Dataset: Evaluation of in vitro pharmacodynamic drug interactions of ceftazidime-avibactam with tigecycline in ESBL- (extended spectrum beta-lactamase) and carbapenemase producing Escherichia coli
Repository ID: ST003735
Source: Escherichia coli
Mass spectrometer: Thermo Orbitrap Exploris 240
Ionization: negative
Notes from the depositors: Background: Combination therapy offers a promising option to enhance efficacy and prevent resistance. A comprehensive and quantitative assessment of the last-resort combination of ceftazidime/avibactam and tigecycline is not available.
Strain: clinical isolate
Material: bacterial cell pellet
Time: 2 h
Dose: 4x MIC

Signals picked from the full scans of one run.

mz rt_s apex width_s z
401.292 44 2.2e5 4 -
455.375 44 2.0e5 6 -
223.029 45 2.1e6 4 -
410.222 45 1.8e6 3 1
193.087 45 1.7e6 4 -
377.237 45 1.5e6 3 -
351.221 45 1.4e6 4 -
379.253 45 1.4e6 4 -
353.216 45 1.2e6 4 -
295.264 45 1.1e6 6 1
425.258 45 1.0e6 4 -
656.501 45 8.3e5 4 1
381.338 45 8.0e5 6 -
337.206 45 7.1e5 4 -
240.059 45 6.3e5 4 -
567.536 45 5.5e5 4 -
254.140 45 5.4e5 4 -
469.285 45 5.2e5 3 -
355.322 45 5.0e5 6 -
426.217 45 4.8e5 6 -
397.227 45 4.7e5 5 -
563.505 45 4.5e5 3 -
224.028 45 3.5e5 4 -
489.325 45 3.5e5 6 -
357.302 45 3.1e5 6 -
383.354 45 2.9e5 4 -
572.501 45 2.9e5 3 -
772.518 45 2.8e5 9 -
333.229 45 2.8e5 9 -
70.312 45 2.7e5 4 -
356.326 45 2.1e5 4 -
301.239 45 2.1e5 7 -
183.011 45 2.0e5 4 -
249.150 46 1.6e6 4 -
537.489 46 1.1e6 4 1
630.485 46 9.6e5 5 -
134.895 46 9.6e5 4 -
539.505 46 7.7e5 4 1
353.307 46 7.6e5 7 1
565.520 46 7.5e5 4 1
191.108 46 5.6e5 5 -
461.294 46 4.8e5 6 -
63.809 46 4.6e5 5 -
353.201 46 3.9e5 3 -
365.237 46 3.8e5 5 -
397.333 46 3.1e5 6 -
199.134 46 3.0e5 6 -
177.092 46 2.7e5 3 -
375.241 46 2.5e5 7 -
411.349 46 2.0e5 5 -
595.567 46 1.9e5 9 -
628.469 46 4.6e5 4 -
341.306 46 4.5e5 7 -
535.474 46 4.4e5 6 -
507.442 46 3.9e5 4 -
313.275 46 3.7e5 5 -
275.223 46 3.6e5 9 -
629.473 46 3.5e5 4 -
337.275 46 3.4e5 4 -
361.224 46 3.0e5 8 -
361.187 46 2.9e5 11 -
331.213 46 2.9e5 7 -
401.219 46 2.7e5 8 -
63.305 46 2.6e5 5 -
63.808 46 2.6e5 6 -
345.192 46 2.4e5 6 -
329.270 46 2.2e5 6 -
389.255 46 2.1e5 7 -
388.225 46 2.0e5 6 -
397.369 46 1.7e5 5 -
405.250 46 1.5e5 9 -
481.426 46 1.5e5 8 -
509.457 47 7.5e5 5 1
511.473 47 6.0e5 5 1
233.082 47 5.4e5 4 -
225.113 47 4.9e5 7 -
195.078 47 4.7e5 4 -
137.025 47 3.9e5 3 -
281.315 47 3.1e5 4 -
405.214 47 3.1e5 7 -
369.302 47 2.2e5 9 -
327.254 47 2.2e5 9 -
357.192 47 1.9e5 6 -
441.253 47 1.7e5 6 -
722.494 48 6.5e5 7 -
201.014 48 6.0e5 5 -
278.221 48 6.0e5 6 -
311.259 48 4.6e5 7 -
283.155 48 4.4e5 6 -
349.206 48 4.3e5 6 -
313.175 48 4.0e5 5 -
323.169 48 2.9e5 4 -
301.202 48 2.8e5 8 -
169.087 48 2.7e5 8 -
63.305 48 2.5e5 4 -
327.291 48 2.3e5 5 -
199.017 48 1.9e6 5 -
255.287 48 3.0e5 5 -
732.490 48 2.4e5 4 -
333.207 48 2.2e5 7 -
